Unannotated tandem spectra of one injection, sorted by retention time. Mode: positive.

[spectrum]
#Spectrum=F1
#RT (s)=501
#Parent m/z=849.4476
m/z | intensidad [%]
--- | ---
104.9492 | 5
186.9649 | 6
685.4373 | 100
686.4410 | 42
687.4434 | 13

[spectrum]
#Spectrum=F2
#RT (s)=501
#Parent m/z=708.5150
m/z | intensidad [%]
--- | ---
439.1974 | 13
440.2012 | 7
495.2603 | 84
496.2619 | 24
551.3277 | 94
552.3278 | 42
553.3312 | 8
607.3901 | 100
608.3943 | 47
609.3967 | 14
663.4570 | 81
664.4612 | 39
665.4583 | 9
708.5143 | 4

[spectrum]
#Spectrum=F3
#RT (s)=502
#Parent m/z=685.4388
m/z | intensidad [%]
--- | ---
685.4390 | 100

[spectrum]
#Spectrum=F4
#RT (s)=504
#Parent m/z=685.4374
m/z | intensidad [%]
--- | ---
685.4378 | 100

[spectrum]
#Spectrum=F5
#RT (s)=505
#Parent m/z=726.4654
m/z | intensidad [%]
--- | ---
685.4375 | 100
686.4410 | 49
687.4437 | 11

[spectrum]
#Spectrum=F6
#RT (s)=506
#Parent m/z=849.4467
m/z | intensidad [%]
--- | ---
104.9485 | 5
186.9652 | 4
685.4371 | 100
686.4393 | 45
687.4415 | 10

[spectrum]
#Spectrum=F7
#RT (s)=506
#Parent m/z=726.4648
m/z | intensidad [%]
--- | ---
685.4367 | 100
686.4399 | 49
687.4436 | 11

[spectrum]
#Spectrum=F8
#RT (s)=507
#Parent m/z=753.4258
m/z | intensidad [%]
--- | ---
88.0646 | 8
120.9263 | 3
575.5062 | 6
597.4818 | 8
685.4362 | 100
686.4394 | 47
687.4459 | 10
695.4664 | 8
696.4676 | 3

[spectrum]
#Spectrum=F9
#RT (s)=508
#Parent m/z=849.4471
m/z | intensidad [%]
--- | ---
104.9489 | 4
186.9667 | 5
685.4379 | 100
686.4407 | 47
687.4449 | 11

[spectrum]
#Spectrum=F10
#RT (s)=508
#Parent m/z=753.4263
m/z | intensidad [%]
--- | ---
88.0649 | 10
120.9267 | 4
551.3217 | 3
575.5015 | 10
576.5023 | 4
597.4846 | 16
598.4872 | 6
685.4376 | 100
686.4409 | 53
687.4402 | 8
695.4642 | 13
696.4619 | 4

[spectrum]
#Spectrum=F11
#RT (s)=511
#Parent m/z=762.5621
m/z | intensidad [%]
--- | ---
100.0678 | 12
102.0837 | 16
607.3928 | 4
663.4592 | 4
685.4395 | 100
686.4396 | 16
760.4917 | 8

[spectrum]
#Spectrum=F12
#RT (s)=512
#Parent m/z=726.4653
m/z | intensidad [%]
--- | ---
685.4376 | 100
686.4415 | 49
687.4445 | 11

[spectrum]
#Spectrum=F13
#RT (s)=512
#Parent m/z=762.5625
m/z | intensidad [%]
--- | ---
100.0681 | 11
102.0835 | 14
607.3905 | 3
663.4662 | 4
685.4365 | 100
686.4412 | 15
760.4913 | 5

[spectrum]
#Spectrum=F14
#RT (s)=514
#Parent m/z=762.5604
m/z | intensidad [%]
--- | ---
100.0671 | 16
102.0838 | 14
607.3972 | 3
663.4545 | 5
685.4387 | 100
686.4404 | 18
760.4877 | 5

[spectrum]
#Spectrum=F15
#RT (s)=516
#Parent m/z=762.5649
m/z | intensidad [%]
--- | ---
100.0667 | 20
102.0838 | 16
607.3958 | 5
663.4586 | 7
685.4393 | 100
686.4419 | 16
760.4940 | 12

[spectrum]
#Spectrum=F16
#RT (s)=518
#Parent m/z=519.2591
m/z | intensidad [%]
--- | ---
123.0031 | 2
123.0763 | 4
162.0157 | 2
175.0022 | 2
179.0391 | 2
237.0823 | 2
251.1097 | 2
272.1079 | 2
279.1070 | 2
436.9754 | 2
444.3771 | 2
446.3914 | 3
517.2570 | 2
517.3134 | 3
517.3732 | 6
517.4724 | 2
519.2588 | 100

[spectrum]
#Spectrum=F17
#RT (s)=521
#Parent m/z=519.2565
m/z | intensidad [%]
--- | ---
90.9300 | 2
104.9491 | 3
122.9997 | 2
123.0788 | 4
175.0025 | 3
176.0345 | 3
181.0520 | 2
186.9675 | 2
255.0967 | 2
313.1418 | 2
435.2622 | 2
437.2317 | 2
446.3941 | 3
447.3214 | 2
517.2918 | 2
517.3455 | 3
517.4641 | 2
519.2568 | 100

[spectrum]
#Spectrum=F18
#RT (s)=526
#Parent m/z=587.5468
m/z | intensidad [%]
--- | ---
107.9213 | 2
146.9680 | 2
162.0209 | 2
183.0296 | 2
184.8624 | 3
221.0926 | 3
223.0659 | 2
251.1023 | 3
253.0845 | 4
268.9785 | 3
276.8946 | 2
329.1403 | 3
519.2482 | 4
520.2639 | 3
558.0234 | 3
585.4580 | 3
585.5333 | 6
587.5472 | 100

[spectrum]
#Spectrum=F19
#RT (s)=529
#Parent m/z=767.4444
m/z | intensidad [%]
--- | ---
102.0851 | 12
103.0889 | 3
685.4398 | 100
686.4423 | 51
687.4466 | 11

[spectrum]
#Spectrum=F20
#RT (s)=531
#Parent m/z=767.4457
m/z | intensidad [%]
--- | ---
102.0840 | 14
103.0871 | 4
104.9497 | 5
685.4416 | 100
686.4440 | 50
687.4468 | 9
688.4531 | 4
765.4354 | 4

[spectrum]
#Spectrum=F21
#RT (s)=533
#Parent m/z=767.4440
m/z | intensidad [%]
--- | ---
102.0830 | 16
685.4390 | 100
686.4405 | 45
687.4482 | 13
765.4307 | 6
765.5349 | 4

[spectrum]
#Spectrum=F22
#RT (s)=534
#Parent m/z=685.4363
m/z | intensidad [%]
--- | ---
685.4366 | 100

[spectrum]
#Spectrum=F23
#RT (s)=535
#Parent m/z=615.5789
m/z | intensidad [%]
--- | ---
104.9494 | 2
146.9673 | 2
175.0032 | 2
181.0532 | 3
186.9668 | 2
235.1021 | 2
237.0887 | 2
251.0988 | 2
267.1108 | 2
268.9758 | 2
285.1116 | 2
323.1294 | 2
359.2054 | 2
559.5103 | 3
613.4252 | 2
613.4951 | 2
613.5576 | 3
615.5782 | 100

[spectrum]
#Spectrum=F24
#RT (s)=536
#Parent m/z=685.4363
m/z | intensidad [%]
--- | ---
685.4368 | 100

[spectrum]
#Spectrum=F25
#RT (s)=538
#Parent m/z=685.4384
m/z | intensidad [%]
--- | ---
685.4390 | 100

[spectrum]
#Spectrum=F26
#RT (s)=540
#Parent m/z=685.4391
m/z | intensidad [%]
--- | ---
685.4387 | 100

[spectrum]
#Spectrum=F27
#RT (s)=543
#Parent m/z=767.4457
m/z | intensidad [%]
--- | ---
102.0844 | 6
163.9739 | 4
519.2538 | 5
685.4391 | 100
686.4420 | 53
687.4474 | 10
765.4479 | 4

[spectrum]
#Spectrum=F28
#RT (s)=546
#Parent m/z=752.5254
m/z | intensidad [%]
--- | ---
120.9256 | 43
177.9937 | 22
265.2307 | 10
413.1974 | 8
459.2439 | 6
519.2563 | 8
575.5023 | 85
576.5071 | 47
577.5078 | 9
597.4852 | 100
598.4865 | 43
599.4910 | 11
685.4395 | 24
686.4374 | 7
695.4656 | 85
696.4678 | 44
697.4692 | 9
752.5249 | 48

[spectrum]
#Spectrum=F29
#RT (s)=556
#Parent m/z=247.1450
m/z | intensidad [%]
--- | ---
80.8979 | 7
83.0127 | 9
104.9473 | 7
107.0172 | 14
124.0469 | 100
125.0488 | 8
148.0522 | 32
165.0824 | 5
184.8623 | 5

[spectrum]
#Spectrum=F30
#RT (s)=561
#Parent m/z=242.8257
m/z | intensidad [%]
--- | ---
80.8995 | 12
90.9301 | 69
104.9492 | 100
105.9526 | 4
124.0467 | 23
162.0145 | 5
172.9478 | 10
184.8603 | 7

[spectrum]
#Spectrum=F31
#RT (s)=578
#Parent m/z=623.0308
m/z | intensidad [%]
--- | ---
331.9400 | 8
351.9466 | 6
393.9592 | 11
413.9667 | 7
415.9616 | 10
455.9803 | 13
457.9751 | 5
475.9872 | 17
477.9840 | 30
540.0036 | 80
541.0067 | 8
558.0121 | 20
623.0309 | 100

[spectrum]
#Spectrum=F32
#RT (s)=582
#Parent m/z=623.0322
m/z | intensidad [%]
--- | ---
289.9231 | 4
331.9392 | 8
351.9460 | 6
353.9437 | 4
393.9601 | 18
395.9565 | 4
413.9688 | 10
415.9641 | 11
455.9820 | 15
457.9790 | 6
475.9875 | 16
477.9823 | 34
540.0032 | 81
541.0057 | 9
558.0130 | 27
623.0321 | 100

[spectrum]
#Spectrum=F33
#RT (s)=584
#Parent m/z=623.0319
m/z | intensidad [%]
--- | ---
289.9257 | 4
331.9386 | 8
351.9472 | 5
353.9440 | 4
393.9610 | 14
413.9669 | 12
415.9644 | 9
455.9809 | 14
457.9743 | 6
475.9886 | 16
477.9847 | 34
540.0034 | 75
541.0060 | 9
558.0134 | 30
559.0180 | 4
623.0322 | 100

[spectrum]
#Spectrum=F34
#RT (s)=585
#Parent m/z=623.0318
m/z | intensidad [%]
--- | ---
289.9266 | 7
291.9188 | 4
331.9395 | 7
351.9464 | 6
353.9442 | 4
393.9598 | 13
413.9665 | 10
415.9635 | 11
455.9798 | 15
457.9765 | 5
475.9879 | 15
477.9842 | 30
540.0024 | 85
541.0043 | 8
558.0125 | 30
559.0204 | 4
623.0319 | 100

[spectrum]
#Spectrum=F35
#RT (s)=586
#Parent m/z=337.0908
m/z | intensidad [%]
--- | ---
70.0126 | 7
84.0327 | 11
98.9300 | 50
110.0295 | 39
116.9444 | 35
129.0633 | 12
134.9580 | 23
192.9299 | 6
197.9475 | 7
215.9599 | 9
234.9364 | 16
244.1440 | 8
250.9541 | 12
252.9504 | 28
256.9420 | 18
274.9554 | 50
292.9691 | 100
337.0899 | 30

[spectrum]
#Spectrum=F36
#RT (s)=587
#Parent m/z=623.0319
m/z | intensidad [%]
--- | ---
289.9239 | 4
331.9389 | 9
351.9483 | 7
393.9612 | 16
413.9648 | 10
415.9628 | 13
455.9808 | 16
457.9779 | 5
475.9865 | 18
477.9821 | 35
478.9876 | 4
540.0034 | 85
541.0031 | 9
558.0144 | 32
623.0316 | 100

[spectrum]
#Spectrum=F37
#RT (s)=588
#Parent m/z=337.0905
m/z | intensidad [%]
--- | ---
70.0138 | 11
84.0331 | 16
98.9313 | 66
110.0290 | 46
116.9456 | 39
129.0620 | 12
130.0479 | 12
134.9589 | 39
147.0782 | 12
234.9364 | 19
244.1444 | 18
250.9520 | 18
252.9474 | 20
256.9411 | 16
274.9559 | 41
292.9686 | 100
293.9693 | 10
337.0891 | 33

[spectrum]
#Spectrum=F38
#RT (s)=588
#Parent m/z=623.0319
m/z | intensidad [%]
--- | ---
289.9257 | 4
331.9395 | 6
351.9471 | 5
353.9433 | 4
393.9595 | 16
413.9680 | 10
415.9657 | 12
455.9798 | 17
457.9772 | 4
475.9872 | 17
477.9831 | 32
540.0036 | 85
541.0055 | 7
558.0131 | 28
559.0162 | 5
623.0321 | 100

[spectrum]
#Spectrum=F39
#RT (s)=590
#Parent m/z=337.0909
m/z | intensidad [%]
--- | ---
70.0138 | 11
98.9313 | 40
102.9237 | 10
104.9495 | 10
110.0284 | 51
116.9448 | 25
134.9583 | 15
152.9742 | 11
197.9482 | 11
208.9350 | 11
215.9608 | 13
256.9425 | 18
266.1452 | 10
274.9565 | 54
292.9677 | 100
293.9695 | 8
294.9310 | 12
337.0919 | 51

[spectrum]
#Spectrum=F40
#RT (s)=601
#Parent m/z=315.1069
m/z | intensidad [%]
--- | ---
98.9300 | 35
104.9914 | 24
116.9448 | 11
134.9589 | 11
149.0245 | 100
150.9185 | 4
152.9737 | 12
158.9731 | 5
168.9294 | 4
176.9588 | 8
194.9710 | 17
212.9847 | 12
234.9411 | 3
250.8769 | 5
274.9573 | 3
290.9309 | 4
292.9702 | 5
308.9384 | 3

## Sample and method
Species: Photobacterium galatheae
MS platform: impact HD
Medium: DSMZ medium 1
Setting: growth temperature 28 C
Extract: methanol
Strain: DSM 100496
Data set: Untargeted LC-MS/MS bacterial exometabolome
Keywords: Natural products
MassIVE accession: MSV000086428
